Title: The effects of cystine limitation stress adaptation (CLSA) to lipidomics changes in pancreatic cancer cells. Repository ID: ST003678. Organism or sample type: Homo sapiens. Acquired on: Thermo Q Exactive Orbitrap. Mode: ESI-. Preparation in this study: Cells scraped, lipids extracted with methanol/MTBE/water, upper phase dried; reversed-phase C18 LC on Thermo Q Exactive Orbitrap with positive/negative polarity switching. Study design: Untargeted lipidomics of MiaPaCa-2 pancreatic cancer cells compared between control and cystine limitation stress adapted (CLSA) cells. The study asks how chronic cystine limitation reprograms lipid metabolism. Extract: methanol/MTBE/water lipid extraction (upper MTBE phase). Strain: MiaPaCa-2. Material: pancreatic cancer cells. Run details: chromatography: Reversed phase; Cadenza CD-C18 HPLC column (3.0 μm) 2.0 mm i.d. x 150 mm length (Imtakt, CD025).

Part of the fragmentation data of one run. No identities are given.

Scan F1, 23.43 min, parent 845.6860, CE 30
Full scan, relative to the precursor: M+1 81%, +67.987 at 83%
{"x": [168.0439, 785.6592, 78.9594, 690.5717, 764.8591, 622.5590, 133.1006, 430.9535, 748.0179, 103.0650, 98.0502, 563.4365, 64.9484, 65.0205, 79.8866],
 "RelativeIntensity": [10000, 7285, 3005, 945, 929, 928, 885, 881, 817, 791, 780, 747, 745, 738, 681]}

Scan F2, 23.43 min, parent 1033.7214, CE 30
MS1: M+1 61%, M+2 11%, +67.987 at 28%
{"x": [955.5774, 214.0779, 522.8540, 758.9199, 724.4773, 442.0160, 734.6351, 473.6536, 93.8588, 358.8390],
 "RelativeIntensity": [10000, 8960, 8628, 8501, 8486, 7837, 7666, 7402, 7305, 7095]}

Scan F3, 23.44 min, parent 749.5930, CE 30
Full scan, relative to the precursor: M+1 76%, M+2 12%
{"x": [749.5927, 294.7831, 562.4921, 541.0050, 291.7536, 434.0973, 563.3928, 301.2533, 66.8860, 137.0396, 137.0448, 133.0010],
 "RelativeIntensity": [10000, 1083, 1040, 1006, 982, 928, 910, 860, 834, 829, 813, 800]}

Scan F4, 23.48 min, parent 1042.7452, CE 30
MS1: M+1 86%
{"x": [101.0254, 89.0251, 672.6313, 119.0360, 113.0254, 179.0572, 1013.7986, 996.7127, 1022.3154, 789.5850, 768.3859, 232.7310, 458.9970, 190.1435],
 "RelativeIntensity": [10000, 7705, 4595, 4150, 4043, 1576, 1377, 1149, 1029, 1028, 1027, 924, 914, 911]}

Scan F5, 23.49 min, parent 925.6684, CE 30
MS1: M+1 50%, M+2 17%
{"x": [112.9867, 797.6586, 168.0440],
 "RelativeIntensity": [10000, 815, 372]}

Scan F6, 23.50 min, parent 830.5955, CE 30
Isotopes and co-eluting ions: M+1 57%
{"x": [325.3111, 152.9969, 281.2487, 78.9594, 339.3270, 267.2329, 175.2206, 597.6499, 285.0064, 481.2584, 763.3584, 234.1507, 805.4932, 309.2796, 253.2172, 87.8744, 435.3570, 208.9133, 379.4113, 226.2381, 64.0525, 145.8108, 321.0356, 72.9669],
 "RelativeIntensity": [10000, 8413, 7686, 6724, 5210, 2659, 1697, 1647, 1628, 1487, 1415, 1412, 1394, 1318, 1313, 1252, 1240, 1237, 1217, 1190, 1178, 1158, 1153, 1124]}

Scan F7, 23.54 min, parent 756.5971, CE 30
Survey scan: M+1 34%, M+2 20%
{"x": [335.2959, 307.2646, 438.2994, 309.2798, 420.2883, 466.3305],
 "RelativeIntensity": [10000, 3464, 656, 356, 349, 284]}

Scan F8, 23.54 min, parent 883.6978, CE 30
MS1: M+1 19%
{"x": [168.0440, 823.6734, 78.9595, 512.8046, 749.7328, 506.7475, 102.8859, 824.6746, 854.2242, 435.9640, 290.0226, 146.0171, 208.7596],
 "RelativeIntensity": [10000, 9043, 3726, 452, 409, 398, 389, 387, 374, 365, 353, 341, 331]}

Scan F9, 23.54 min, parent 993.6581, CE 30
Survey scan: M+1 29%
{"x": [112.9867, 69.0495, 797.6576, 180.9741, 950.0611, 343.7112, 384.9975, 72.0299, 321.9497, 72.9069],
 "RelativeIntensity": [10000, 1689, 497, 367, 291, 273, 273, 231, 226, 206]}

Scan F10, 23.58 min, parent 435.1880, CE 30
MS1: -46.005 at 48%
{"x": [57.0343, 95.0510, 286.9706, 411.3568, 432.4793, 193.0616, 73.0322],
 "RelativeIntensity": [10000, 7285, 7231, 6880, 5981, 5889, 5415]}

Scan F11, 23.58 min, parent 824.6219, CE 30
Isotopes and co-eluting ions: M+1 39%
{"x": [281.2487, 363.3272, 335.2964, 253.2170, 735.7628, 584.7634, 679.4521, 378.3165, 642.6221, 140.9695, 76.9774, 100.9926, 434.6802],
 "RelativeIntensity": [10000, 4043, 654, 466, 435, 406, 368, 360, 327, 311, 301, 299, 290]}

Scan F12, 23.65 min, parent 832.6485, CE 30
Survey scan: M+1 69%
{"x": [323.2959, 255.2329, 281.2485, 309.2800, 466.3311, 295.2645, 772.6445, 168.0442, 657.3285, 539.6784, 816.4482, 283.2653, 71.9700, 624.0187, 257.1913, 783.2103, 652.3741, 250.2002, 192.1968, 90.9895, 346.0431, 575.5615, 322.2233],
 "RelativeIntensity": [10000, 2542, 1584, 714, 637, 632, 503, 420, 399, 367, 361, 352, 346, 345, 344, 342, 332, 329, 307, 305, 303, 296, 295]}

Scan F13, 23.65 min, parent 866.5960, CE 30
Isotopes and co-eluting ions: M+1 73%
{"x": [281.2487, 337.3116, 69.0876, 253.2171, 69.0895, 365.3422, 422.2238, 140.0126, 282.2527, 635.4893, 716.4759, 322.1824, 375.8793],
 "RelativeIntensity": [10000, 3250, 1606, 1069, 445, 374, 295, 293, 267, 229, 211, 204, 201]}

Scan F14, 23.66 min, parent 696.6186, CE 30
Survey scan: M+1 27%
{"x": [408.3855, 71.0139, 366.3761, 548.1972, 603.5170, 280.8880, 132.8559, 136.8278, 183.7766, 63.0738, 251.9476, 136.0908, 224.9881, 103.0601, 240.2962],
 "RelativeIntensity": [10000, 3669, 3359, 2214, 2113, 2111, 2030, 2013, 2009, 2002, 1963, 1962, 1957, 1904, 1753]}

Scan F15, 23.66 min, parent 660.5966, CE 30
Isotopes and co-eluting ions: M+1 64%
{"x": [556.1110, 586.1904, 430.2555, 532.1531, 388.0205, 214.9127, 472.4137, 421.1865, 193.0497, 295.9234, 148.8892, 344.2241, 325.0060],
 "RelativeIntensity": [10000, 8081, 7441, 6963, 6729, 6689, 6572, 6538, 6460, 6240, 6177, 6167, 5420]}

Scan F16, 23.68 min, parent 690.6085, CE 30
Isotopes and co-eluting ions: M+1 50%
{"x": [390.3745, 142.0965, 347.3316, 548.4765, 278.3481, 213.7976, 112.9454, 119.8812, 82.0645, 193.2261],
 "RelativeIntensity": [10000, 2732, 2673, 2563, 2288, 2222, 2216, 2114, 2059, 1993]}

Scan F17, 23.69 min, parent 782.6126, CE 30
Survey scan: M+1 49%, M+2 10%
{"x": [361.3116, 333.2802, 438.2981, 420.2881, 764.5315, 426.9485, 173.0063, 322.1651],
 "RelativeIntensity": [10000, 4404, 862, 396, 236, 229, 224, 208]}

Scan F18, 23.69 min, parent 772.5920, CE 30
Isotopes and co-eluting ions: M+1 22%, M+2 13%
{"x": [255.2332, 337.3120, 227.2020, 283.2644, 613.3537, 429.6739, 309.2790, 507.2555, 615.9164, 521.2365, 140.0126, 89.9044, 66.9422, 67.9633, 86.9936, 116.8784],
 "RelativeIntensity": [10000, 2474, 576, 500, 328, 307, 301, 277, 265, 254, 247, 243, 243, 241, 239, 231]}

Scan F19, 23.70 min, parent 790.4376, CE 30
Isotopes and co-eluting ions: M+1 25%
{"x": [281.2490, 521.7073, 255.2338, 228.7833, 300.1321, 481.4987, 145.0514, 607.4165, 122.0219, 154.8596],
 "RelativeIntensity": [10000, 8887, 8633, 7593, 7334, 7197, 7056, 6973, 6060, 5444]}

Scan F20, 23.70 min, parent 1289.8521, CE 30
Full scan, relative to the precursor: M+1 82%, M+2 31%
{"x": [290.0884, 113.0256, 142.0519, 126.0571, 101.0254, 168.0675, 170.0467, 674.6479, 138.0570, 140.0365, 119.0361, 150.0567, 143.0356, 109.0308],
 "RelativeIntensity": [10000, 1263, 867, 778, 727, 663, 593, 588, 563, 468, 304, 264, 227, 213]}

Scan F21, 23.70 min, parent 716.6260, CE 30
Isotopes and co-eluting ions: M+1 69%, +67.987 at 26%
{"x": [281.2485, 255.2330, 269.2483, 120.8760, 459.0490, 490.0128, 246.0768, 420.3445, 82.0927, 96.9625],
 "RelativeIntensity": [10000, 9429, 8408, 5513, 5459, 5410, 5269, 4900, 4866, 4058]}

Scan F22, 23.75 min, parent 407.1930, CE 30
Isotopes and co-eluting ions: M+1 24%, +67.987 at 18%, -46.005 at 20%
{"x": [113.0618, 61.9883, 87.0094, 57.0344, 215.8582, 362.8366, 216.0945, 358.9545, 184.2290, 101.1073, 128.8866, 71.0221, 69.9346],
 "RelativeIntensity": [10000, 9624, 9170, 8535, 6660, 6426, 6265, 5640, 5312, 5303, 5186, 4800, 4705]}

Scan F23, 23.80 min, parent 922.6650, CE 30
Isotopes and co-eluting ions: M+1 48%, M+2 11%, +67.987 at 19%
{"x": [112.9867, 68.9957],
 "RelativeIntensity": [10000, 757]}

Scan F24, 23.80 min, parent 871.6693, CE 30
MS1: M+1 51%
{"x": [61.9882],
 "RelativeIntensity": [10000]}

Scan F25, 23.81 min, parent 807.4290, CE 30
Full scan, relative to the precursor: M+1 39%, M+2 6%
{"x": [61.9882, 359.2960, 360.3001, 69.9362, 69.9343, 464.3157],
 "RelativeIntensity": [10000, 3896, 1686, 307, 245, 231]}

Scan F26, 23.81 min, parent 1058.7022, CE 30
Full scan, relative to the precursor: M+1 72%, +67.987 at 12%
{"x": [112.9867, 101.0254, 89.0252, 113.0256, 620.5995, 786.6213, 899.0555, 712.5522, 576.5361, 282.9359, 544.1698],
 "RelativeIntensity": [10000, 685, 405, 332, 307, 219, 214, 213, 213, 210, 201]}

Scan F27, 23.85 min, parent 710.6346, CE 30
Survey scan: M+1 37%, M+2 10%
{"x": [408.3857, 267.2332, 420.3849, 365.3426, 61.9882, 664.6270, 364.3584, 390.3741, 227.7553, 255.2332, 476.7573, 360.2894, 92.0843, 92.0153],
 "RelativeIntensity": [10000, 8457, 5537, 5005, 3179, 1893, 1586, 1431, 1024, 974, 896, 819, 799, 709]}

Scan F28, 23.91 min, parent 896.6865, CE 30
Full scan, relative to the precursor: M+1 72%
{"x": [87.0094, 331.2649, 152.9968, 281.2491, 391.3582, 867.0526, 598.1161, 766.9868, 227.7669, 131.8360, 314.7425, 612.2203, 136.9504, 845.2498, 389.0712, 147.8743, 276.1783, 114.0434],
 "RelativeIntensity": [10000, 3682, 622, 426, 362, 358, 299, 299, 296, 290, 278, 274, 274, 265, 251, 240, 240, 237]}

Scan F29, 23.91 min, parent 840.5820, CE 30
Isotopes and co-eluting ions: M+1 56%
{"x": [309.2803, 281.2486, 68.9218, 68.9239, 283.2643, 311.2961, 660.2252, 196.0387, 253.2180, 594.7946, 725.7540, 378.2292, 632.9642, 567.3381, 239.8706, 340.3642, 426.4182, 61.0329, 142.0431],
 "RelativeIntensity": [10000, 7344, 4014, 3938, 3484, 2632, 801, 761, 744, 707, 707, 686, 665, 662, 642, 634, 615, 586, 548]}

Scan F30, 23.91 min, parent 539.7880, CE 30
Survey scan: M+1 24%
{"x": [146.9396, 500.8737, 489.7157, 253.3131, 402.3683, 350.0441, 54.9337, 74.0825, 106.8447, 96.0565, 99.9974],
 "RelativeIntensity": [10000, 9033, 8525, 8091, 7808, 7607, 7422, 7295, 7285, 7266, 7246]}

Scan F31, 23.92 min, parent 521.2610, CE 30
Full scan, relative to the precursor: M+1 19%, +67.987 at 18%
{"x": [500.5702, 265.9937, 476.8804, 415.3927, 335.8184, 73.9246, 233.7765],
 "RelativeIntensity": [10000, 8732, 8722, 8237, 7959, 7741, 7340]}

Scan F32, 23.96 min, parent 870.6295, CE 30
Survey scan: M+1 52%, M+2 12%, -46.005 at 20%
{"x": [365.3429, 152.9967, 281.2488, 78.9594, 501.3351, 519.3455, 61.9882, 366.3465, 96.9706, 393.3738],
 "RelativeIntensity": [10000, 5493, 3884, 3015, 1542, 776, 767, 477, 456, 268]}

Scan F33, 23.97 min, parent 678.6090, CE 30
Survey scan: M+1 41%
{"x": [390.3746, 632.6013, 523.1949, 488.3471, 193.0750, 375.3433, 459.4813, 347.7874, 197.1527],
 "RelativeIntensity": [10000, 7930, 6943, 6665, 6631, 6597, 6592, 6499, 6177]}

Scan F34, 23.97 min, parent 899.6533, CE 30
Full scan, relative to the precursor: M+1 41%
{"x": [112.9867, 771.6429, 89.0251, 168.0439],
 "RelativeIntensity": [10000, 972, 262, 260]}

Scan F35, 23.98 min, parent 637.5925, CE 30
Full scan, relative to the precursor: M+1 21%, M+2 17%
{"x": [68.7910, 97.2625, 542.4208, 414.5070, 116.1118, 191.7564, 97.4794, 121.7753, 95.5051, 65.2063, 74.4726],
 "RelativeIntensity": [10000, 5776, 1055, 825, 808, 790, 758, 745, 690, 689, 686]}

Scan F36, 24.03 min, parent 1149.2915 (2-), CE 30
{"x": [771.6439, 772.6474, 290.0883, 1466.9158, 1467.9161, 168.0439, 1175.8167, 972.7422, 773.6477, 1176.8231],
 "RelativeIntensity": [10000, 3220, 2800, 1530, 1161, 792, 741, 286, 282, 240]}

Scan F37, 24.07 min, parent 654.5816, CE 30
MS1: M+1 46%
{"x": [61.9882],
 "RelativeIntensity": [10000]}

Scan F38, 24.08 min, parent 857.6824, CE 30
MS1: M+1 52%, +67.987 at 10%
{"x": [168.0440, 797.6589, 78.9594, 798.6618, 122.9865],
 "RelativeIntensity": [10000, 9556, 3479, 742, 282]}

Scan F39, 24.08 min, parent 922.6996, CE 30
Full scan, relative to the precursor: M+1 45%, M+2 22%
{"x": [303.2333, 576.4410, 112.9868, 259.2435, 558.4305, 304.2367],
 "RelativeIntensity": [10000, 1537, 1102, 780, 764, 562]}

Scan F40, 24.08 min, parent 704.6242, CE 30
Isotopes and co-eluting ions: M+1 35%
{"x": [112.9867, 255.2329, 404.3897, 261.2225, 68.9958, 235.2064, 427.6919, 458.7906, 385.0547, 147.9032, 339.2917, 61.9405, 62.9862, 139.8996],
 "RelativeIntensity": [10000, 2971, 2708, 2700, 2056, 1952, 1829, 1826, 1816, 1799, 1648, 1600, 1576, 1571]}
